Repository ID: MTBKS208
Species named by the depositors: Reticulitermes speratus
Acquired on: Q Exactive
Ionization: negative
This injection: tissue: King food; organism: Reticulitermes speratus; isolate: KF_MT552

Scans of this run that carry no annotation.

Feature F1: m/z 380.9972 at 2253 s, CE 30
m/z | 58.7528 | 66.2446 | 67.8950 | 72.5342 | 74.9338 | 91.5720 | 91.5779 | 99.6223 | 102.7744 | 124.0742 | 131.2200 | 148.4104 | 179.3749 | 305.5271
INTENSITY | 41 | 41 | 44 | 46 | 42 | 97 | 100 | 50 | 43 | 52 | 47 | 54 | 48 | 51

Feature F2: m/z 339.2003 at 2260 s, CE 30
m/z | 70.0654 | 183.0113 | 239.9859 | 339.1997
INTENSITY | 5 | 9 | 5 | 100

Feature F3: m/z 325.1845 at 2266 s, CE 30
m/z | 84.0289 | 89.0638 | 116.8828 | 154.8208 | 183.0124 | 235.8587 | 279.8564 | 325.1841
INTENSITY | 3 | 3 | 3 | 3 | 8 | 3 | 9 | 100

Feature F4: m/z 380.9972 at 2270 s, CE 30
m/z | 124.8383 | 130.9910 | 149.8486 | 180.9873 | 244.0176
INTENSITY | 98 | 95 | 84 | 95 | 100

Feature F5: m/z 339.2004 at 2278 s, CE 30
m/z | 56.9152 | 57.9577 | 183.0113 | 339.1999
INTENSITY | 3 | 3 | 8 | 100

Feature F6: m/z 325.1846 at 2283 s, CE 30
m/z | 63.6945 | 67.5968 | 76.3231 | 78.1641 | 91.5754 | 99.4673 | 143.2013 | 145.7186 | 183.0101 | 279.8562 | 325.1844
INTENSITY | 3 | 3 | 3 | 4 | 10 | 3 | 3 | 4 | 6 | 8 | 100

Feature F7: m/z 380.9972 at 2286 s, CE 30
m/z | 61.0215 | 61.9345 | 179.9940 | 180.9885 | 239.8490 | 286.1367
INTENSITY | 45 | 53 | 60 | 100 | 66 | 57

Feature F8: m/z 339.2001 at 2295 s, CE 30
m/z | 61.9871 | 183.0116 | 226.9492 | 244.9569 | 276.2827 | 335.3995 | 339.1998
INTENSITY | 3 | 7 | 5 | 4 | 4 | 4 | 100

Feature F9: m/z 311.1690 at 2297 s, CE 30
m/z | 158.9774 | 174.9550 | 183.0115 | 311.1689
INTENSITY | 3 | 4 | 10 | 100

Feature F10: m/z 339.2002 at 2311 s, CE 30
m/z | 60.9760 | 69.0693 | 70.0404 | 94.1267 | 109.9178 | 136.8459 | 183.0119 | 236.1581 | 270.8170 | 339.1999
INTENSITY | 4 | 4 | 4 | 4 | 4 | 4 | 10 | 4 | 4 | 100

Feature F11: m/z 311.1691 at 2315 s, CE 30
m/z | 74.9936 | 130.9822 | 146.1268 | 147.9615 | 174.9548 | 183.0106 | 311.1688
INTENSITY | 2 | 3 | 3 | 3 | 4 | 6 | 100

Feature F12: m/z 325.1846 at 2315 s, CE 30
m/z | 60.0469 | 61.9368 | 88.9531 | 118.9821 | 183.0113 | 205.7601 | 216.0108 | 263.1122 | 279.8564 | 325.1845
INTENSITY | 3 | 3 | 3 | 3 | 10 | 3 | 3 | 3 | 12 | 100

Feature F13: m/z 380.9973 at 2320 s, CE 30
m/z | 66.0220 | 116.8678 | 180.9886 | 230.9843 | 267.0486 | 269.1138 | 380.9999
INTENSITY | 76 | 68 | 100 | 88 | 84 | 75 | 92

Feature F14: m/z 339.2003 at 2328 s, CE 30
m/z | 67.8956 | 156.9991 | 231.2780 | 285.8253 | 300.3492 | 320.0499 | 339.1999
INTENSITY | 3 | 5 | 4 | 4 | 5 | 5 | 100

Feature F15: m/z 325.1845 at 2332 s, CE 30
m/z | 62.0232 | 183.0105 | 279.8560 | 296.3539 | 325.1846
INTENSITY | 3 | 5 | 11 | 4 | 100

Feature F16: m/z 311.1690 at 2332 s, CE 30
m/z | 77.9690 | 106.9153 | 183.0109 | 293.8224 | 311.1687
INTENSITY | 3 | 3 | 11 | 3 | 100

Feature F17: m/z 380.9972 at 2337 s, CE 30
m/z | 76.9766 | 97.0838 | 165.1700 | 226.1508
INTENSITY | 92 | 94 | 96 | 100

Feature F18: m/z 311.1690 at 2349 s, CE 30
m/z | 147.1779 | 153.1394 | 158.9769 | 174.9553 | 183.0114 | 184.1873 | 198.9258 | 311.1685
INTENSITY | 2 | 2 | 3 | 5 | 6 | 2 | 2 | 100

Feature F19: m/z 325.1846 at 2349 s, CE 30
m/z | 61.9870 | 71.9191 | 170.9468 | 183.0109 | 215.8267 | 220.2388 | 279.8560 | 317.0239 | 325.1843
INTENSITY | 3 | 4 | 3 | 10 | 3 | 3 | 9 | 3 | 100

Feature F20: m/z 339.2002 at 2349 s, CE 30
m/z | 56.0396 | 86.9850 | 183.0117 | 198.2418 | 339.2000
INTENSITY | 4 | 4 | 10 | 5 | 100

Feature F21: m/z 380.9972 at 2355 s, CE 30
m/z | 59.8479 | 64.2650 | 75.4198 | 80.7922 | 91.5774 | 104.8324 | 120.0101 | 214.3900
INTENSITY | 52 | 64 | 63 | 65 | 100 | 59 | 63 | 76

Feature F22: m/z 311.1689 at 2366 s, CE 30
m/z | 74.9356 | 103.1399 | 158.9767 | 161.1427 | 183.0110 | 185.9470 | 240.8900 | 311.1687
INTENSITY | 2 | 2 | 4 | 2 | 10 | 3 | 3 | 100

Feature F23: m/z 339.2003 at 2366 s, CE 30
m/z | 81.0175 | 104.8872 | 183.0099 | 262.1793 | 339.2000
INTENSITY | 4 | 3 | 7 | 4 | 100

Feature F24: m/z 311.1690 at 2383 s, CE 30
m/z | 52.9390 | 130.9830 | 154.0201 | 174.9533 | 183.0108 | 214.9661 | 311.1687
INTENSITY | 2 | 3 | 3 | 3 | 9 | 3 | 100

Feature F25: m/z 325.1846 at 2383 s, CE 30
m/z | 110.0368 | 183.0112 | 279.8573 | 325.1844
INTENSITY | 2 | 8 | 10 | 100

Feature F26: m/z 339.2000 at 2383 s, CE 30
m/z | 51.0091 | 90.8755 | 130.1715 | 159.1344 | 188.2331 | 339.1999
INTENSITY | 3 | 3 | 4 | 4 | 4 | 100

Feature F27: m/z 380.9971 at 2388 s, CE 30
m/z | 57.0129 | 71.9685 | 75.1057 | 130.9907 | 196.0987 | 376.7578
INTENSITY | 70 | 89 | 76 | 92 | 80 | 100

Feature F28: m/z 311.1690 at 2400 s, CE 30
m/z | 158.9782 | 174.9552 | 183.0115 | 297.9877 | 311.1687
INTENSITY | 2 | 4 | 9 | 3 | 100

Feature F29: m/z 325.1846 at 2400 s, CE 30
m/z | 68.9097 | 77.0185 | 98.1278 | 183.0112 | 261.8920 | 279.8571 | 307.2309 | 325.1845
INTENSITY | 3 | 3 | 3 | 7 | 5 | 12 | 3 | 100

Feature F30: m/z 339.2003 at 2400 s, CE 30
m/z | 65.0257 | 69.0412 | 183.0112 | 188.1084 | 339.2002
INTENSITY | 3 | 3 | 6 | 4 | 100

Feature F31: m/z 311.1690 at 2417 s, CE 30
m/z | 54.9636 | 66.9327 | 72.9932 | 158.9767 | 183.0115 | 311.1686
INTENSITY | 2 | 2 | 2 | 3 | 8 | 100

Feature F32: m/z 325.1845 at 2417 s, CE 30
m/z | 61.9876 | 183.0113 | 279.8567 | 289.9298 | 325.1844
INTENSITY | 2 | 9 | 9 | 3 | 100

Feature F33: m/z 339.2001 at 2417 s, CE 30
m/z | 66.9089 | 89.9848 | 117.1571 | 136.0447 | 174.9576 | 179.9469 | 183.0117 | 271.7194 | 339.2002
INTENSITY | 4 | 5 | 4 | 4 | 4 | 4 | 8 | 5 | 100

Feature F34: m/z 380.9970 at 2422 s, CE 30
m/z | 55.9416 | 131.0731 | 180.9887 | 230.9873 | 260.1039 | 312.1703
INTENSITY | 62 | 63 | 100 | 92 | 83 | 77

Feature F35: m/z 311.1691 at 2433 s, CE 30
m/z | 97.1219 | 109.0692 | 139.0573 | 139.9534 | 158.9773 | 183.0110 | 264.8398 | 311.1686
INTENSITY | 2 | 2 | 2 | 2 | 3 | 7 | 2 | 100

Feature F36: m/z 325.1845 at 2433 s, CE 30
m/z | 62.9379 | 159.9770 | 183.0109 | 279.8568 | 325.1844
INTENSITY | 2 | 3 | 6 | 9 | 100

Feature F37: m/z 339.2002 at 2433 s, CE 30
m/z | 71.4587 | 91.5726 | 91.5776 | 96.4606 | 118.3157 | 151.9368 | 183.0109 | 246.4706 | 339.2000
INTENSITY | 4 | 7 | 6 | 3 | 4 | 3 | 7 | 4 | 100

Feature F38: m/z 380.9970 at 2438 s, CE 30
m/z | 50.9450 | 130.9915 | 177.0513 | 180.9879 | 252.3041 | 254.0938
INTENSITY | 60 | 100 | 77 | 90 | 77 | 73

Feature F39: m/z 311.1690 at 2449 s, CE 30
m/z | 93.9129 | 158.9771 | 183.0114 | 311.1688
INTENSITY | 2 | 3 | 8 | 100

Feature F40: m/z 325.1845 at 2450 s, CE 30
m/z | 77.0342 | 152.1485 | 183.0112 | 250.1315 | 279.8562 | 302.1570 | 325.1842
INTENSITY | 3 | 2 | 11 | 3 | 11 | 3 | 100
